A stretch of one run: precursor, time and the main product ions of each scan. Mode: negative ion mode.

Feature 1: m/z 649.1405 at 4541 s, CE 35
605.251(100)
631.297(3)
488.736(3)
434.194(3)
603.139(2)
618.316(2)

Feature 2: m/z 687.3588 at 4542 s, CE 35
279.308(100)
256.321(28)
424.224(15)
643.191(14)
423.245(13)
485.053(12)
641.045(12)
429.033(8)
626.769(7)
449.225(7)
678.203(7)
655.246(6)
249.044(4)
613.266(4)
666.387(3)
672.234(3)
425.518(3)
659.439(3)
649.244(3)
583.053(2)
667.028(2)
406.388(2)

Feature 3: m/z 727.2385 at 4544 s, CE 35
551.240(100)
501.214(92)
519.224(27)
395.212(20)
709.256(16)
353.174(15)
537.256(15)
683.165(14)
371.210(13)
533.260(12)
457.267(11)
515.282(10)
341.169(8)
489.267(7)
409.156(7)
355.134(5)
297.193(4)
309.257(4)
351.027(4)
339.202(3)
503.266(3)
340.160(3)

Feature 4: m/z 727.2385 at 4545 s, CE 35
501.176(100)
551.235(83)
502.235(20)
552.196(20)
519.244(18)
395.212(18)
709.234(13)
683.248(13)
353.132(11)
371.217(11)
533.198(10)
537.221(10)
515.248(8)
341.188(7)
457.348(6)
340.246(6)
409.220(5)
489.377(5)
710.278(5)
534.362(4)
520.288(4)
684.215(4)

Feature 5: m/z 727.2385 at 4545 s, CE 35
502.230(100)
552.235(74)
501.271(48)
551.419(37)
503.198(34)
553.251(33)
520.232(30)
710.094(21)
684.259(19)
396.210(15)
354.247(15)
538.250(15)
395.190(13)
534.275(13)
342.210(11)
341.261(11)
537.152(9)
516.198(9)
372.180(8)
458.340(7)
711.176(7)
371.287(6)

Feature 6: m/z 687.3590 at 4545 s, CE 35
280.321(100)
279.279(94)
255.195(33)
423.991(30)
641.124(19)
485.121(11)
669.015(10)
643.080(10)
281.254(6)
651.572(6)
434.285(6)
555.045(6)
342.940(6)
440.514(6)
602.986(5)
398.240(4)
356.967(4)
553.357(4)
257.316(4)
463.411(3)
670.925(3)
601.456(3)

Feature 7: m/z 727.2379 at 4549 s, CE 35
551.196(100)
501.234(95)
519.300(18)
533.235(16)
709.187(13)
395.183(13)
353.127(12)
683.241(11)
537.274(11)
515.197(11)
371.079(11)
341.225(10)
457.249(8)
503.192(5)
409.126(4)
489.294(4)
311.231(4)
355.286(4)
351.198(3)
339.143(3)
256.170(2)
340.081(2)

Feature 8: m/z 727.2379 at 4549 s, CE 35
501.253(100)
551.219(94)
502.214(25)
519.224(23)
552.290(18)
395.192(15)
533.138(14)
709.143(13)
683.225(13)
353.146(12)
371.140(12)
537.214(11)
515.292(10)
341.241(10)
457.204(8)
309.220(6)
409.231(6)
489.179(5)
520.274(5)
340.363(4)
339.266(4)
351.276(4)

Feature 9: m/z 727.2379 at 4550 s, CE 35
502.206(100)
552.362(92)
503.224(82)
553.223(73)
501.354(48)
551.181(26)
521.370(19)
711.264(18)
685.241(18)
396.262(17)
341.193(16)
538.343(16)
520.351(16)
395.117(14)
519.439(13)
539.225(13)
516.142(12)
534.350(12)
353.397(11)
371.223(11)
372.185(11)
342.145(11)

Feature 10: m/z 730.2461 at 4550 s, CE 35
503.203(100)
553.223(54)
502.211(48)
552.291(37)
554.260(36)
686.232(22)
396.370(21)
504.257(20)
521.246(20)
501.106(17)
711.259(17)
535.355(15)
343.049(14)
539.363(14)
353.215(13)
397.226(12)
371.354(12)
491.272(12)
342.295(11)
517.231(11)
355.168(11)
548.312(11)

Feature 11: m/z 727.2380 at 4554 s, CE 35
502.215(100)
553.297(70)
503.200(68)
552.174(62)
501.160(41)
551.376(23)
520.241(21)
685.360(17)
711.236(16)
342.117(15)
341.143(12)
521.257(11)
396.250(10)
539.197(10)
355.209(10)
534.175(10)
710.176(9)
535.257(9)
538.208(9)
395.337(8)
354.177(8)
684.221(8)

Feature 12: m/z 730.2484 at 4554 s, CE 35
503.275(100)
554.293(90)
553.235(81)
502.571(69)
504.337(61)
552.256(42)
501.573(36)
521.243(34)
685.966(29)
711.355(24)
684.865(24)
712.230(22)
217.002(19)
520.131(17)
354.096(15)
539.221(15)
395.266(14)
551.365(14)
396.423(13)
459.246(13)
410.320(13)
540.233(13)

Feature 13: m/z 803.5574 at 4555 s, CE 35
743.386(100)
757.551(3)
744.021(2)

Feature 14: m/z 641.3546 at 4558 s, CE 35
624.351(100)
388.444(5)
211.120(5)
598.427(3)
448.277(2)

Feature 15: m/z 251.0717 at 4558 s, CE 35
206.983(100)
223.200(93)
208.131(46)
222.211(45)
209.176(22)
233.150(19)
149.107(16)
179.088(11)
220.856(9)
136.998(6)
224.183(6)

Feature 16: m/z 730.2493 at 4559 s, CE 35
553.192(100)
554.288(95)
504.321(77)
502.180(60)
503.387(58)
712.245(41)
552.210(29)
520.438(28)
310.079(27)
551.332(27)
683.952(21)
396.321(20)
354.187(20)
521.310(20)
715.306(18)
240.957(18)
459.406(17)
395.304(17)
356.163(15)
686.151(14)
505.279(14)
516.269(14)

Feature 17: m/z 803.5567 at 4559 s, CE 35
743.404(100)
565.248(2)

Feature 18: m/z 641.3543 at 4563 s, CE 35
623.345(100)
211.184(4)
387.394(3)
447.266(2)

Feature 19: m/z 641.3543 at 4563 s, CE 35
624.424(100)
388.349(5)
212.118(3)
448.420(3)
447.680(3)
211.161(2)
387.310(2)

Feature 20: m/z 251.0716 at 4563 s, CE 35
251.073(100)
223.209(6)
207.058(4)
222.064(4)
208.153(3)
233.102(2)
209.052(2)
179.136(1)
193.151(1)
221.148(1)
169.193(1)
195.244(1)
174.094(1)

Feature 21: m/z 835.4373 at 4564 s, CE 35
323.161(100)
817.452(82)
261.132(40)
305.236(14)
541.205(11)
585.416(7)
322.119(3)
788.801(3)
347.274(3)
559.222(2)
392.292(2)

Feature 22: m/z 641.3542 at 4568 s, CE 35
623.411(100)
447.275(4)
211.196(4)
387.326(3)

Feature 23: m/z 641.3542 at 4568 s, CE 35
624.370(100)
388.288(4)
211.188(3)
212.115(2)

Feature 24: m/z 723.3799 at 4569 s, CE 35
677.268(100)
397.183(8)
679.116(3)

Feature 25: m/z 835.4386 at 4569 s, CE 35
323.286(100)
817.411(88)
261.225(44)
305.273(13)
541.356(7)
585.417(6)
322.121(4)
603.284(3)
349.215(3)
347.257(3)

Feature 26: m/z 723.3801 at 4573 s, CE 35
677.095(100)
397.151(15)

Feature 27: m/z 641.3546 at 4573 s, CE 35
623.345(100)
211.101(4)
387.360(3)
447.209(2)

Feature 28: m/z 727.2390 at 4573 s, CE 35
501.214(100)
551.276(77)
709.274(23)
519.270(19)
679.867(17)
515.177(17)
395.260(15)
353.089(13)
683.341(12)
533.259(12)
680.562(11)
537.323(10)
457.442(9)
371.116(9)
341.207(7)
663.088(5)
311.326(5)
489.340(5)
643.022(4)
409.294(4)
308.993(4)
323.133(4)

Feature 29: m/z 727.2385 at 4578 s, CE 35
551.272(100)
501.137(83)
680.255(27)
537.307(21)
519.191(21)
683.377(18)
395.115(17)
353.181(17)
533.190(15)
662.977(14)
709.279(13)
371.199(13)
515.315(11)
457.230(9)
643.252(9)
341.126(8)
679.409(6)
355.106(6)
338.941(5)
369.228(5)
207.222(4)
489.293(4)

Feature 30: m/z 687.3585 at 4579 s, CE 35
279.279(100)
280.300(66)
255.312(29)
623.364(17)
641.153(13)
424.163(13)
556.106(10)
281.336(10)
423.151(7)
624.090(5)
651.174(4)
210.952(4)
667.859(4)
643.151(4)
637.428(4)
670.913(3)
601.551(3)

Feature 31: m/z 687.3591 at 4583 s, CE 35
279.212(100)
623.372(60)
641.212(36)
255.240(34)
640.480(28)
424.420(18)
423.215(18)
678.085(13)
425.477(12)
643.139(8)
605.243(8)
653.492(7)
538.384(6)
619.125(5)
356.100(5)
664.620(5)
379.691(5)
559.756(5)
396.417(4)
447.321(4)
599.243(4)
635.130(4)

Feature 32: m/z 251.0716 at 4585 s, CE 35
207.142(100)
223.129(79)
233.188(44)
208.111(43)
222.100(41)
209.165(22)
206.147(15)
100.961(12)
174.067(10)
178.090(8)
165.156(8)
236.970(7)

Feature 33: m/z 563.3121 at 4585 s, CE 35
503.277(100)
269.104(21)
431.243(5)

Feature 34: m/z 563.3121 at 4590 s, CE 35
503.237(100)
269.143(7)

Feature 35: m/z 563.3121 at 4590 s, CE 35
503.279(100)
504.413(42)
269.206(11)
270.139(3)

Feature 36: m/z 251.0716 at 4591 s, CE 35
223.138(100)
207.109(68)
222.104(55)
208.031(38)
209.060(34)
233.107(34)
206.170(19)
181.066(19)
179.204(16)
148.911(14)
234.983(12)
101.099(9)
219.227(7)
161.951(7)
163.129(6)

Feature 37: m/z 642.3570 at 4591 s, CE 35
624.377(100)
388.458(5)
211.107(4)
212.129(3)
448.266(3)
598.437(3)

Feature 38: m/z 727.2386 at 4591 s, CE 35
551.220(100)
501.164(91)
663.128(38)
708.992(35)
353.268(29)
395.062(28)
371.014(25)
503.217(19)
533.319(18)
515.389(18)
373.160(17)
699.150(13)
682.918(12)
489.111(12)
339.286(9)
579.378(9)
680.040(8)
695.298(8)
519.308(7)
433.345(7)
457.072(7)
683.723(7)

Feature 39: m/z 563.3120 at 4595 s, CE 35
503.286(100)
269.082(4)

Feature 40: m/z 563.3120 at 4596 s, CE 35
503.272(100)
504.309(17)
269.127(9)

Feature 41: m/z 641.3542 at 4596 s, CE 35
623.314(100)
211.217(3)
387.324(3)

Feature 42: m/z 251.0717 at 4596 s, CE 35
223.172(100)
207.008(58)
208.094(46)
222.165(44)
235.009(20)
224.022(16)
209.215(10)
233.036(9)
236.240(9)
179.231(8)
205.941(8)

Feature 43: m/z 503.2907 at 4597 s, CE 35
277.243(100)
225.227(3)

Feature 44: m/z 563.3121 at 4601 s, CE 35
503.274(100)
504.334(11)
269.076(9)

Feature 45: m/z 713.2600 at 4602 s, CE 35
537.337(100)
505.325(84)
519.215(27)
369.231(25)
523.222(12)
698.124(12)
383.275(6)
311.231(5)
551.326(4)
297.206(3)
280.216(2)

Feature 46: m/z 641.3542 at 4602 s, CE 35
623.304(100)
597.402(4)
387.385(4)
211.173(4)
447.239(3)

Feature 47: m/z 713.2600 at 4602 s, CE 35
537.237(100)
505.305(88)
538.335(31)
506.232(26)
519.240(23)
369.157(18)
520.195(10)
523.218(10)
698.197(9)
504.665(9)
383.206(7)
311.178(5)
551.304(4)
699.261(3)
524.298(3)
370.245(3)
207.114(3)
297.207(3)
343.022(2)

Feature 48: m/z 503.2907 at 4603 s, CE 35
277.230(100)
225.172(4)

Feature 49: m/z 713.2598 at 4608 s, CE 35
537.266(100)
505.196(85)
519.262(27)
369.227(18)
523.261(11)
698.291(9)
551.364(5)
383.211(4)
311.331(3)
297.144(3)
669.286(3)
207.091(2)
490.185(2)

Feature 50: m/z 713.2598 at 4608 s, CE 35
537.280(100)
505.261(97)
538.294(26)
506.192(25)
519.207(21)
369.213(19)
523.236(9)
698.241(9)
520.243(8)
383.203(6)
311.186(5)
551.321(5)
699.190(5)
524.237(4)
297.238(4)
370.260(4)
343.216(3)
207.108(3)
490.180(2)

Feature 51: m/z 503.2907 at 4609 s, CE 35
277.198(100)
225.231(3)
243.104(2)

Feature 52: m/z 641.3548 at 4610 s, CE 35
623.367(100)
211.210(3)
447.130(3)
387.380(3)
597.445(3)

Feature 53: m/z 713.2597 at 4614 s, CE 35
537.250(100)
505.226(91)
519.163(27)
369.209(19)
698.249(9)
523.287(8)
207.130(5)
311.148(4)
297.184(3)
551.413(3)
383.396(3)
343.079(3)
538.310(3)
669.109(2)
490.200(2)
561.281(2)

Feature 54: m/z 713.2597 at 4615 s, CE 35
537.300(100)
505.265(84)
506.205(32)
538.314(31)
519.192(29)
369.177(18)
698.232(17)
504.663(14)
523.257(13)
520.296(10)
297.189(8)
343.296(6)
551.265(6)
370.279(5)
552.401(4)
382.858(4)
699.141(4)
311.139(4)
207.116(3)
296.184(2)
312.185(2)
524.234(2)

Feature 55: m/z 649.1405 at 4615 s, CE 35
605.290(100)
589.130(6)
588.391(5)
313.218(4)
603.084(4)
487.411(4)
631.299(3)
441.360(3)
557.064(3)
444.356(3)
516.720(2)

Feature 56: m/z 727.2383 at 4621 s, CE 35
551.133(100)
501.299(98)
709.184(24)
683.278(23)
395.283(17)
519.434(15)
537.199(14)
515.200(13)
457.202(13)
353.298(8)
417.292(8)
341.165(8)
293.232(8)
708.332(8)
311.318(7)
548.139(6)
339.309(6)
533.100(6)
256.134(6)
682.078(6)
325.128(5)
371.201(5)

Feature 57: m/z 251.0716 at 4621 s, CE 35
223.085(100)
207.189(61)
222.036(36)
209.069(24)
208.015(21)
233.168(19)
192.848(13)
191.089(8)
221.128(8)
174.064(8)
194.205(8)
189.978(7)
164.865(7)
205.227(6)
234.895(6)

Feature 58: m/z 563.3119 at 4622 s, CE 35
503.263(100)
269.107(54)
431.238(14)
443.131(3)
270.140(2)

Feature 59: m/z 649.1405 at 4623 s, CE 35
605.090(100)
631.071(6)
602.318(4)
603.048(3)
491.214(3)
605.700(2)
613.578(2)

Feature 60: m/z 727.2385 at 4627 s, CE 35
551.227(100)
501.218(72)
519.217(21)
457.344(19)
537.301(14)
371.093(12)
395.198(12)
709.102(11)
353.193(10)
683.279(9)
515.159(8)
533.223(8)
662.827(7)
340.202(7)
489.270(6)
339.257(5)
682.664(4)
351.063(4)
409.080(4)
341.274(4)
625.280(4)
367.183(4)

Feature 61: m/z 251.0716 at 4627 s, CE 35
207.050(100)
223.093(73)
222.145(58)
208.111(38)
233.108(23)
204.909(20)
178.901(15)
206.193(15)
174.084(13)
209.266(9)
148.922(8)
181.114(7)
193.141(7)
191.173(6)
234.984(6)

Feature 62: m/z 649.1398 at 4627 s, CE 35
605.216(100)
589.175(7)
607.369(4)
630.718(3)
591.065(2)
603.458(2)

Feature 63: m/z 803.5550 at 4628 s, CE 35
743.484(100)
756.973(3)

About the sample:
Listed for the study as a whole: Petroselinum crispum, blank sample
MS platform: LTQ-FT (Thermo Fisher Scientific)
Run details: cultivar: Paramount; treatment: greenhouse grown, 15N labeled; organism: Petroselinum crispum; tissue: shoot
Project: LC-MS analysis of parsley
